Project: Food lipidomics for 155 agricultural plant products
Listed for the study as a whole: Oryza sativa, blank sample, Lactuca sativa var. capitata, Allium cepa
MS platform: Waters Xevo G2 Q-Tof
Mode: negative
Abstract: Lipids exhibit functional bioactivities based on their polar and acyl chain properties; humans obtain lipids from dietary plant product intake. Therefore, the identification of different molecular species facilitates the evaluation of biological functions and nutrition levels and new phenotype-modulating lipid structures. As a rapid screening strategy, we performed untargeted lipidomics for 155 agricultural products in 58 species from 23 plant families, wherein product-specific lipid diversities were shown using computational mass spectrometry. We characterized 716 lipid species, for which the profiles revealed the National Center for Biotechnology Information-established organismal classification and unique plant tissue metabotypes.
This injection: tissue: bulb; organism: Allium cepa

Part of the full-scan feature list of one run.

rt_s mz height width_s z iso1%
373 125.0350 2.3e2 2 - -
373 199.8038 5.2e2 2 - -
373 873.6349 2.1e2 4 - -
374 219.8485 4.6e2 2 - -
374 904.6738 4.0e2 2 - -
374 877.6631 4.2e2 3 - -
374 1048.7708 3.7e2 3 - -
374 1080.7143 3.0e2 2 - -
374 159.9771 2.7e2 3 - -
374 692.4516 2.4e2 3 - -
374 142.8877 2.4e2 1 - -
374 857.6088 1.8e2 4 - -
374 871.6247 6.4e2 4 - -
374 670.4464 4.1e2 7 - -
374 1004.7608 3.7e2 2 - -
374 142.8780 2.0e2 2 - -
375 1100.7294 2.5e2 2 - -
375 697.4925 2.3e2 3 - -
375 1102.7427 1.9e2 2 - -
375 144.8821 4.2e2 6 - -
375 1079.7439 3.3e2 6 - -
375 915.7010 3.3e2 3 - -
375 789.4052 1.9e2 2 - -
376 842.5919 3.6e2 3 1 41
376 322.7167 3.6e2 6 - -
376 672.4601 3.3e2 4 - -
376 199.8073 3.2e2 3 - -
376 1065.7622 2.5e2 1 - -
376 1005.7738 1.8e2 3 - -
376 101.9377 3.0e2 2 - -
376 844.6058 3.3e2 3 - -
376 760.4899 2.7e2 4 - -
377 841.6581 6.7e2 4 - -
377 693.4508 3.5e2 5 1 25
377 1078.7268 3.9e2 4 - -
377 697.4812 3.8e2 6 - -
377 485.2893 3.0e2 2 - -
377 159.9802 2.6e2 3 - -
377 673.4743 2.3e2 6 - -
377 136.0518 2.9e2 4 - -
378 871.6345 4.3e2 6 1 81
378 1074.7703 2.8e2 3 - -
379 257.8190 2.8e2 3 - -
379 142.8831 2.8e2 6 - -
379 714.5028 1.9e2 4 - -
380 123.0568 4.0e2 9 - -
380 753.3356 3.0e2 5 - -
380 843.6071 2.6e2 5 - -
380 609.4642 2.4e2 5 - -
380 657.5283 6.7e2 6 - -
380 727.6700 4.2e2 3 - -
380 1107.7452 2.7e2 2 - -
381 585.4895 3.4e2 3 - -
381 857.6195 2.5e2 2 - -
381 127.0532 1.8e2 3 - -
382 828.6530 3.9e2 3 - -
382 726.6707 6.1e2 3 - -
382 672.4713 4.7e2 5 - -
382 695.4752 3.0e2 4 - -
382 1011.7694 2.6e2 2 - -
382 195.8107 6.4e2 5 - -
382 734.4653 4.9e2 2 - -
382 255.8244 3.5e2 3 - -
382 1199.8435 2.9e2 5 - -
382 136.0476 2.5e2 3 - -
383 716.6368 4.6e2 1 - -
383 729.6276 3.3e2 1 - -
383 672.4566 3.1e2 2 - -
383 144.8822 2.9e2 3 - -
383 896.6829 6.2e2 2 1 89
383 106.0399 3.2e2 1 - -
383 322.7138 2.7e2 3 - -
383 575.4956 2.3e2 2 - -
383 697.4742 3.2e2 3 - -
383 914.6796 5.2e2 8 - -
384 656.5548 4.5e2 5 - -
384 123.0561 2.8e2 2 - -
384 320.7210 3.2e2 3 - -
384 728.6421 5.2e2 2 - -
384 755.6583 4.9e2 3 1 74
384 324.7191 2.4e2 5 - -
384 137.0102 1.9e2 2 - -
385 694.4535 3.0e2 2 - -
385 137.0322 2.8e2 1 - -
386 730.6366 5.2e2 1 - -
386 1034.8065 3.5e2 1 - -
386 144.8818 5.5e2 3 - -
386 320.7154 2.5e2 2 - -
386 142.8854 2.3e2 3 - -
386 693.4508 6.3e2 5 - -
386 164.8385 2.3e2 2 - -
387 603.5766 2.3e2 2 - -
387 730.6257 2.0e2 2 - -
387 914.6738 4.7e2 1 - -
387 697.4871 4.1e2 3 1 56
387 791.4108 2.2e2 2 - -
387 199.8057 4.5e2 6 - -
387 693.5361 3.0e2 4 - -
387 692.4414 2.3e2 1 - -
387 146.8816 1.9e2 4 - -
388 872.6383 5.0e2 1 - -
388 219.8478 5.9e2 7 - -
388 854.6544 5.0e2 2 - -
388 142.8815 3.8e2 2 - -
389 121.0385 2.7e2 2 - -
389 221.8415 3.0e2 2 - -
389 320.7207 3.0e2 2 - -
389 101.9357 1.9e2 4 - -
389 195.8085 5.3e2 2 - -
389 670.4603 4.6e2 4 - -
389 322.7181 3.6e2 2 - -
389 144.8868 2.3e2 2 - -
389 106.0430 2.9e2 2 - -
389 872.6401 2.1e2 1 - -
389 134.0335 2.1e2 2 - -
389 182.8381 1.9e2 2 - -
390 699.4965 1.8e2 2 - -
390 485.2873 2.6e2 4 - -
390 858.6264 2.1e2 11 - -
390 219.8434 5.6e2 5 - -
390 842.5983 4.1e2 9 - -
390 676.5178 3.7e2 5 - -
391 773.5065 6.2e2 6 - -
391 856.6045 3.2e2 3 - -
391 697.5538 2.7e2 5 - -
391 123.0569 2.4e2 2 - -
391 844.6005 2.1e2 9 - -
391 120.0550 1.9e2 1 - -
391 322.7138 6.0e2 2 - -
391 774.5133 5.4e2 4 - -
391 223.8422 4.0e2 3 - -
391 144.9248 3.6e2 3 - -
392 106.0429 2.1e2 6 - -
392 686.4705 4.3e2 5 - -
392 694.4581 3.2e2 5 - -
392 113.0012 1.9e2 3 - -
393 144.9201 5.0e2 3 - -
394 733.4357 5.5e2 6 - -
394 748.3434 5.1e2 5 - -
394 626.4838 4.0e2 3 - -
394 182.8359 2.7e2 6 - -
394 789.3988 2.3e2 6 - -
395 625.4810 5.0e2 4 - -
395 545.4973 4.4e2 5 - -
395 705.4440 3.2e2 3 - -
395 788.4339 2.2e2 5 - -
395 588.6078 2.1e2 4 - -
395 727.5233 1.8e2 4 - -
395 734.4508 3.0e2 4 - -
395 768.3586 3.0e2 5 - -
395 751.3490 2.8e2 6 - -
395 741.6749 2.5e2 5 - -
396 769.3532 4.2e2 7 - -
396 750.4846 2.9e2 3 - -
397 730.6448 2.3e2 6 - -
397 872.6396 2.3e2 3 - -
397 261.8859 2.1e2 3 - -
397 734.4421 2.1e2 5 - -
398 741.6916 3.6e2 6 - -
398 322.7160 2.4e2 4 - -
398 670.4539 6.6e2 5 - -
398 144.8830 3.8e2 8 - -
399 1008.8019 4.0e2 8 - -
399 101.9331 3.6e2 4 - -
399 320.7174 3.2e2 2 - -
399 257.8188 2.6e2 3 - -
399 134.0350 2.5e2 4 - -
400 692.4347 1.9e2 5 - -
400 1035.8244 6.2e2 10 1 60
400 913.6994 4.8e2 1 - -
400 844.6128 3.4e2 2 - -
400 106.0393 3.0e2 5 - -
400 696.4694 1.8e2 1 - -
401 870.6196 6.7e2 6 - -
401 672.4673 3.9e2 4 - -
401 150.0697 2.7e2 2 - -
401 121.0440 2.0e2 2 - -
401 872.6195 4.1e2 2 - -
401 134.8923 2.5e2 3 - -
402 871.6174 4.3e2 11 - -
402 842.6015 3.0e2 3 - -
402 698.4834 2.9e2 2 - -
402 673.4799 2.9e2 2 - -
402 137.0117 2.5e2 1 - -
402 257.8168 2.4e2 3 - -
402 1009.7926 3.4e2 2 - -
402 670.4652 5.8e2 4 - -
402 320.7162 3.7e2 3 - -
402 650.4976 3.1e2 2 - -
403 144.8826 6.1e2 1 - -
403 221.8433 5.8e2 2 - -
403 199.8063 5.8e2 2 - -
403 200.8555 3.9e2 3 - -
403 150.0666 2.0e2 5 - -
403 159.9793 1.9e2 2 - -
403 197.8042 4.3e2 3 - -
403 1036.8196 3.4e2 2 - -
403 127.0502 2.3e2 2 - -
404 627.5456 5.1e2 1 - -
404 322.7208 3.7e2 3 - -
404 106.0421 1.8e2 6 - -
405 195.8142 5.8e2 5 - -
405 696.4756 2.8e2 2 - -
405 148.0502 2.3e2 2 - -
405 116.9277 1.9e2 2 - -
405 671.4625 5.9e2 3 - -
405 697.4796 3.6e2 5 1 40
405 199.8103 2.7e2 2 - -
405 691.4280 5.9e2 2 - -
405 120.0529 2.2e2 2 - -
406 101.9304 2.0e2 2 - -
406 144.8806 4.7e2 3 - -
406 692.4262 3.0e2 2 - -
406 110.0366 2.5e2 1 - -
406 1060.8301 6.5e2 7 1 104
406 142.8812 3.7e2 5 - -
406 102.9308 2.7e2 3 - -
407 187.9429 2.3e2 2 - -
407 699.5012 2.2e2 4 - -
407 195.8104 4.0e2 7 - -
407 671.5242 3.5e2 2 - -
407 693.4537 3.2e2 2 - -
407 690.5262 2.1e2 3 - -
407 697.4828 3.3e2 6 - -
407 221.8467 3.3e2 3 - -
407 637.4928 3.0e2 3 - -
407 763.5108 2.7e2 3 - -
407 696.4633 3.6e2 3 - -
407 842.5832 2.2e2 5 - -
408 685.5589 5.4e2 5 - -
408 506.4921 2.8e2 3 - -
408 665.5183 4.0e2 5 - -
408 686.5533 3.2e2 4 - -
408 759.5012 1.9e2 3 - -
409 695.4618 6.0e2 6 - -
409 505.4990 6.3e2 6 - -
409 779.3684 5.2e2 3 - -
409 870.6352 2.8e2 3 - -
410 783.3636 2.3e2 3 - -
410 924.6883 2.1e2 2 - -
410 219.8416 6.3e2 2 - -
410 631.5211 2.1e2 3 - -
410 856.6010 2.0e2 4 - -
411 587.5096 5.0e2 2 - -
411 870.6247 3.9e2 5 - -
411 199.8049 3.8e2 2 - -
411 763.4987 3.6e2 2 - -
411 872.6396 3.2e2 4 - -
411 101.9354 2.3e2 4 - -
411 146.8765 2.2e2 2 - -
411 1446.9374 2.1e2 3 - -
412 322.7175 3.9e2 6 - -
412 691.4253 4.9e2 2 - -
412 767.4244 1.8e2 6 - -
412 631.5360 3.0e2 2 - -
412 698.4853 1.8e2 5 - -
413 670.4562 6.5e2 5 - -
413 672.4613 2.9e2 4 - -
413 783.3707 2.1e2 2 - -
413 693.4421 5.3e2 4 - -
413 144.9220 2.8e2 2 - -
413 134.0340 2.6e2 8 - -
413 148.0526 2.0e2 2 - -
413 673.4824 6.5e2 2 - -
413 197.8056 6.0e2 2 - -
413 1446.9580 3.3e2 3 - -
413 694.4597 2.8e2 2 - -
414 692.4266 5.2e2 3 - -
414 137.0100 2.6e2 2 - -
415 142.8842 2.8e2 4 - -
415 257.8122 2.1e2 3 - -
415 182.8419 2.7e2 2 - -
416 136.0510 3.4e2 3 - -
416 196.8831 3.3e2 3 - -
416 255.8191 3.3e2 4 - -
416 856.6178 3.1e2 2 - -
416 127.0507 1.8e2 2 - -
416 195.8102 5.8e2 6 - -
416 144.8806 3.8e2 7 - -
416 694.4530 2.3e2 3 - -
416 162.8416 2.2e2 4 - -
416 124.0528 2.5e2 3 - -
417 159.9780 3.6e2 1 - -
417 106.0396 2.2e2 4 - -
417 691.4282 5.2e2 2 - -
417 871.6181 4.8e2 3 - -
417 199.8024 3.4e2 1 - -
417 146.9690 2.1e2 2 - -
417 320.7207 3.2e2 2 - -
417 659.5772 2.0e2 6 - -
417 123.0523 2.0e2 3 - -
417 221.8414 4.6e2 3 - -
418 587.5019 4.0e2 2 - -
418 257.8274 2.9e2 2 - -
418 142.8779 2.1e2 2 - -
418 144.9202 6.5e2 2 - -
418 219.8421 6.0e2 3 - -
418 320.7131 4.7e2 4 - -
418 871.6277 3.2e2 2 - -
419 695.4696 4.6e2 7 - -
419 698.4900 2.2e2 2 - -
419 725.5909 1.8e2 3 - -
419 801.5369 4.4e2 4 - -
420 322.7179 4.9e2 3 - -
420 324.7238 3.8e2 2 - -
420 802.5545 2.6e2 4 - -
420 1445.9506 1.9e2 7 - -
420 587.4966 2.0e2 3 - -
420 697.4905 5.3e2 2 - -
420 704.5535 3.7e2 2 - -
420 599.5427 2.3e2 6 - -
421 692.4438 2.5e2 9 - -
421 109.0400 6.7e2 3 - -
421 106.0383 3.3e2 2 - -
421 137.0071 2.5e2 2 - -
422 795.3882 4.1e2 4 - -
422 144.9271 3.8e2 3 - -
422 645.5454 3.2e2 3 - -
422 653.5095 3.0e2 3 1 27
422 651.5135 4.4e2 2 - -
422 793.3847 3.1e2 4 - -
422 159.9756 2.1e2 5 - -
423 693.4525 5.3e2 3 - -
423 700.5656 3.8e2 3 - -
423 691.4383 6.5e2 7 - -
424 430.6226 1.9e2 3 - -
424 679.5391 4.4e2 3 - -
424 136.0564 3.9e2 3 - -
424 870.6226 3.9e2 2 - -
425 692.4318 2.4e2 5 - -
425 678.5371 5.2e2 2 - -
425 1036.8340 5.0e2 2 - -
425 320.7176 3.9e2 6 - -
426 199.8037 3.3e2 4 - -
426 587.5042 2.5e2 3 - -
426 219.8428 3.1e2 3 - -
426 160.8441 2.7e2 2 - -
426 651.5186 2.5e2 1 - -
426 694.4662 2.1e2 4 - -
426 101.9330 1.8e2 1 - -
426 694.4522 2.5e2 6 - -
426 1450.9674 2.0e2 2 - -
427 1064.8747 2.0e2 3 - -
427 137.0342 1.8e2 4 - -
427 695.4585 3.7e2 4 - -
427 856.6261 2.2e2 2 - -
427 121.0382 2.3e2 3 - -
427 174.9602 2.0e2 3 - -
428 219.8479 4.2e2 2 - -
428 123.0569 4.2e2 3 - -
428 261.8955 2.6e2 2 - -
428 1470.9553 1.9e2 2 - -
428 486.2880 1.8e2 2 - -
428 693.4448 4.8e2 8 - -
428 672.4606 3.6e2 5 - -
428 144.8816 5.2e2 3 - -
428 187.9429 3.8e2 2 - -
428 692.4435 3.6e2 2 - -
429 673.4890 6.6e2 2 - -
429 219.8437 5.9e2 3 - -
429 696.4822 2.1e2 2 - -
429 1064.8513 6.4e2 3 - -
429 196.8860 2.3e2 3 - -
429 162.8374 2.2e2 2 - -
429 127.0509 4.1e2 2 - -
429 870.6263 3.4e2 3 - -
429 157.9294 2.0e2 3 - -
430 1089.8682 6.0e2 2 - -
430 320.7147 4.0e2 4 - -
430 142.8826 3.3e2 2 - -
430 101.9343 2.8e2 2 - -
430 257.8167 2.7e2 3 - -
430 872.6329 2.2e2 2 - -
430 180.8441 6.3e2 2 - -
430 856.6127 1.9e2 3 - -
430 182.8377 3.1e2 1 - -
430 159.9778 3.0e2 2 - -
431 219.8474 5.7e2 1 - -
431 697.4912 4.9e2 3 - -
431 670.4612 4.8e2 4 - -
431 134.0375 2.7e2 1 - -
431 1088.8542 3.5e2 2 1 35
431 322.7177 3.0e2 3 - -
431 673.4690 2.5e2 3 - -
431 123.0542 2.2e2 2 - -
432 872.6269 2.1e2 2 - -
432 695.4704 4.1e2 2 - -
432 124.0543 1.9e2 2 - -
433 162.8430 2.8e2 3 - -
433 221.8409 4.9e2 3 - -
433 324.7116 2.1e2 6 - -
433 286.7560 2.2e2 2 - -
434 106.0404 2.7e2 2 - -
434 182.8371 2.6e2 3 - -
434 127.0506 1.9e2 2 - -
434 692.4368 1.9e2 3 - -
434 1062.8528 5.7e2 3 - -
434 1449.9477 5.1e2 8 - -
434 255.8232 3.1e2 4 - -
434 164.8925 2.6e2 2 - -
